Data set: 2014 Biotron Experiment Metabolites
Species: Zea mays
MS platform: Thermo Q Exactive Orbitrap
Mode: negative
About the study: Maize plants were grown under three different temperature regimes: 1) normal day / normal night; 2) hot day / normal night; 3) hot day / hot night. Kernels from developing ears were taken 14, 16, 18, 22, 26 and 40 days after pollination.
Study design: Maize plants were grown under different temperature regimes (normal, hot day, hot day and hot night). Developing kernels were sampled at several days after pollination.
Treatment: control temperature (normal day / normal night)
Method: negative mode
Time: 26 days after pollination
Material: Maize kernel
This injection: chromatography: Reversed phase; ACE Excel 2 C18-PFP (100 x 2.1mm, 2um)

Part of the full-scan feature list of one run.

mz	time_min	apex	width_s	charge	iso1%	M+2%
764.0937	7.86	3.5e4	4	-	-	-
305.0777	7.86	1.3e5	3	1	14	-
399.1038	7.86	7.1e4	5	-	-	-
670.1128	7.86	3.9e4	5	1	30	53
424.1244	7.86	3.4e4	3	-	-	-
180.9236	7.87	4.6e4	78	-	-	-
742.1133	7.87	3.4e4	5	-	-	-
75.0080	7.88	1.1e5	2	-	-	-
175.0974	7.88	6.3e4	4	-	-	-
361.1133	7.89	5.7e4	4	1	20	-
113.0169	7.89	4.0e4	4	-	-	-
89.0240	7.89	1.5e5	2	-	-	-
359.1709	7.89	4.0e4	4	-	-	-
468.1503	7.90	1.6e5	6	1	24	-
650.1314	7.90	8.8e4	6	-	-	-
78.9585	7.90	3.9e4	39	-	-	-
504.1267	7.90	1.2e5	5	1	25	40
96.9597	7.92	1.9e5	9	-	-	-
140.9861	7.92	4.3e4	60	-	-	-
431.1191	7.92	4.3e4	5	1	23	-
96.9597	7.94	2.0e5	5	-	-	-
215.0922	7.95	4.3e4	5	-	-	-
112.9723	7.96	7.0e4	20	-	-	-
388.0806	7.96	4.8e4	5	-	-	-
90.9936	7.96	4.5e4	19	-	-	-
488.0779	7.96	4.2e4	4	1	28	-
199.0582	7.96	3.6e4	6	-	-	-
159.0660	7.96	1.7e5	7	1	11	-
146.9610	7.96	1.7e5	29	-	-	-
420.0910	7.96	1.4e5	5	1	24	-
466.0958	7.96	1.2e5	5	1	24	-
181.0480	7.96	3.4e4	5	-	-	-
398.1087	7.97	1.9e5	5	1	22	-
227.1287	7.97	4.1e4	5	-	-	-
190.0509	7.97	3.6e4	4	-	-	-
91.0126	7.97	4.1e4	19	-	-	-
304.9137	7.98	1.5e5	359	-	-	-
194.9664	7.99	4.1e4	198	-	-	-
301.0745	8.00	7.8e4	5	-	-	-
233.1030	8.00	3.7e4	6	-	-	-
120.9963	8.00	6.0e4	5	-	-	-
359.1707	8.01	1.2e5	5	1	18	-
331.9914	8.01	3.4e4	5	-	-	-
96.9597	8.02	1.9e5	2	-	-	-
296.0147	8.02	1.7e5	5	1	12	-
289.9982	8.02	7.5e4	4	-	-	-
264.0042	8.02	6.7e4	4	-	-	-
162.0560	8.02	6.5e4	4	-	-	-
410.0075	8.02	5.7e4	4	-	-	-
113.0178	8.02	4.5e4	7	-	-	-
357.9852	8.02	4.4e4	5	-	-	-
242.0223	8.02	3.5e4	4	-	-	-
304.0229	8.02	3.3e4	4	-	-	-
342.0205	8.02	2.1e5	4	1	15	-
364.0026	8.02	7.2e4	5	-	-	-
336.0032	8.02	4.2e4	5	-	-	-
197.9628	8.03	3.6e4	14	-	-	-
174.9339	8.03	3.4e4	5	-	-	-
137.0243	8.04	1.6e5	6	1	8	-
231.9311	8.05	9.1e4	561	-	-	-
166.9240	8.06	9.6e4	355	-	-	-
325.0923	8.06	7.8e4	5	1	17	-
157.0503	8.07	1.5e5	5	1	8	-
101.0241	8.07	7.0e4	35	-	-	-
134.8650	8.08	2.3e5	81	-	-	-
112.9531	8.08	4.0e4	2	-	-	-
199.0583	8.09	6.8e4	5	-	-	-
131.0713	8.10	2.3e5	6	1	7	-
368.8891	8.10	5.1e4	111	-	-	-
393.1418	8.10	4.7e4	4	-	-	-
146.9610	8.10	1.7e5	8	-	-	-
372.9016	8.10	8.2e4	275	-	-	-
327.1085	8.10	6.7e4	7	-	-	-
227.1285	8.10	5.4e4	4	-	-	-
113.0167	8.10	4.6e4	13	-	-	-
367.1029	8.11	1.4e5	5	1	20	-
92.0065	8.12	1.9e5	28	-	-	-
178.9489	8.13	1.2e5	379	-	-	-
572.1137	8.15	1.3e5	4	-	-	-
566.1297	8.15	1.2e5	5	1	26	-
644.1156	8.15	1.1e5	5	1	28	-
415.1601	8.15	8.8e4	5	1	26	-
640.1032	8.15	6.2e4	3	-	-	-
536.1371	8.15	6.9e4	5	1	27	-
718.1185	8.15	6.4e4	5	1	26	-
568.0754	8.15	5.9e4	5	1	25	-
531.1470	8.15	5.3e4	5	1	23	-
634.1151	8.15	5.0e4	5	1	28	-
204.9562	8.16	8.8e4	467	-	-	-
92.0066	8.17	2.2e5	6	-	-	-
352.1031	8.17	1.6e5	4	1	18	-
75.0080	8.17	1.2e5	7	-	-	-
440.8890	8.17	4.4e4	187	-	-	-
612.1550	8.17	1.7e5	5	1	33	-
136.8631	8.17	1.1e5	84	-	-	-
90.9938	8.17	5.3e4	15	-	-	-
140.9861	8.17	3.5e4	2	-	-	-
628.1871	8.18	4.1e4	4	1	35	-
176.9602	8.19	7.3e4	333	-	-	-
680.1405	8.19	5.1e4	5	-	-	-
